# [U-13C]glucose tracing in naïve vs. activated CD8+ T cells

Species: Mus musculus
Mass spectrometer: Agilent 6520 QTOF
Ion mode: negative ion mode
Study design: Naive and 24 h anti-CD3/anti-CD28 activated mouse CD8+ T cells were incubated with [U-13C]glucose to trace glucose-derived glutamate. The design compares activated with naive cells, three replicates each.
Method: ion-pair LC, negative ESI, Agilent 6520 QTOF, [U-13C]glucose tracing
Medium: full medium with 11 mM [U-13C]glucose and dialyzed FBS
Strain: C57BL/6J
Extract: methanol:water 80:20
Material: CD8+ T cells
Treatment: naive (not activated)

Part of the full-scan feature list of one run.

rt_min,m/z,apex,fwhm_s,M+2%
6.46,312.884,1.4e3,5,-
6.46,952.702,1.4e3,3,-
6.46,214.934,3.6e3,5,-
6.46,622.810,2.8e3,3,-
6.46,693.789,1.3e3,1,-
6.46,659.793,1.3e3,3,-
6.46,968.702,1.3e3,1,-
6.46,300.932,3.0e3,4,-
6.46,86.986,2.2e3,7,-
6.46,186.938,1.9e3,5,-
6.46,906.694,1.6e3,4,-
6.46,546.819,1.3e3,4,-
6.46,590.798,1.3e3,2,-
6.47,764.753,2.4e3,3,-
6.47,442.872,2.4e3,2,-
6.47,628.779,1.6e3,2,-
6.47,591.803,1.3e3,3,-
6.47,583.802,1.1e3,1,-
6.47,90.019,1.1e3,3,-
6.47,748.737,3.4e3,3,-
6.47,136.983,2.7e3,7,-
6.47,884.710,2.4e3,3,-
6.47,89.042,1.9e3,3,-
6.48,298.065,3.5e3,3,-
6.48,136.051,2.6e3,3,-
6.48,890.679,2.6e3,3,-
6.48,612.764,2.5e3,3,-
6.48,230.078,2.3e3,3,-
6.48,154.062,2.1e3,3,-
6.48,110.045,1.7e3,3,-
6.48,187.080,1.3e3,2,-
6.48,117.036,1.2e3,3,-
6.48,586.786,1.2e3,3,-
6.48,733.743,1.1e3,2,-
6.48,379.144,1.5e3,3,-
6.48,260.891,1.2e3,3,-
6.48,665.752,1.1e3,1,-
6.49,806.687,2.5e3,2,-
6.49,446.974,1.4e3,3,-
6.49,656.901,1.3e3,1,-
6.49,244.895,1.2e3,2,-
6.49,617.794,1.2e3,1,-
6.49,754.706,1.7e3,4,-
6.49,686.717,1.3e3,3,-
6.49,1032.623,1.2e3,3,-
6.49,686.796,1.1e3,3,-
6.49,964.633,2.5e3,3,-
6.49,874.667,2.4e3,3,-
6.49,541.791,1.4e3,2,-
6.49,675.806,1.3e3,2,-
6.50,220.049,2.3e3,3,-
6.50,664.739,2.3e3,2,-
6.50,852.676,2.0e3,2,-
6.50,868.699,1.8e3,3,-
6.50,844.675,1.5e3,2,-
6.50,664.815,1.4e3,2,-
6.50,146.944,1.3e3,2,-
6.50,222.048,1.3e3,3,-
6.50,590.783,1.2e3,2,-
6.50,746.778,1.2e3,2,-
6.50,926.639,3.4e3,2,-
6.50,380.855,3.2e3,4,-
6.50,691.740,2.8e3,2,-
6.50,822.690,2.4e3,3,-
6.50,288.887,2.1e3,3,-
6.50,649.744,1.9e3,2,-
6.50,593.763,1.4e3,1,-
6.50,568.797,1.4e3,3,-
6.50,953.636,1.4e3,1,-
6.50,975.627,1.2e3,1,-
6.50,1084.590,1.2e3,2,-
6.50,604.838,1.2e3,3,-
6.51,800.709,3.5e3,3,-
6.51,560.789,3.2e3,2,-
6.51,489.819,2.8e3,2,-
6.51,631.761,2.7e3,2,-
6.51,571.783,2.6e3,1,-
6.51,942.650,2.5e3,3,-
6.51,1002.630,2.5e3,1,-
6.51,702.732,2.3e3,3,-
6.51,751.719,2.3e3,2,-
6.51,811.696,2.2e3,1,-
6.51,1024.610,1.9e3,1,-
6.51,582.770,1.7e3,2,-
6.51,773.702,1.7e3,2,-
6.51,511.802,1.6e3,1,-
6.51,1046.598,1.6e3,1,-
6.51,833.683,1.5e3,2,-
6.51,1013.624,1.5e3,1,-
6.51,893.660,1.4e3,1,-
6.51,713.724,1.3e3,2,-
6.51,451.822,1.2e3,1,-
6.51,817.742,1.2e3,3,-
6.51,462.812,1.1e3,1,-
6.51,440.830,1.1e3,1,-
6.51,778.723,3.6e3,1,-
6.51,729.735,3.3e3,1,-
6.51,789.717,3.0e3,1,-
6.51,980.645,2.9e3,1,-
6.51,920.667,2.8e3,1,-
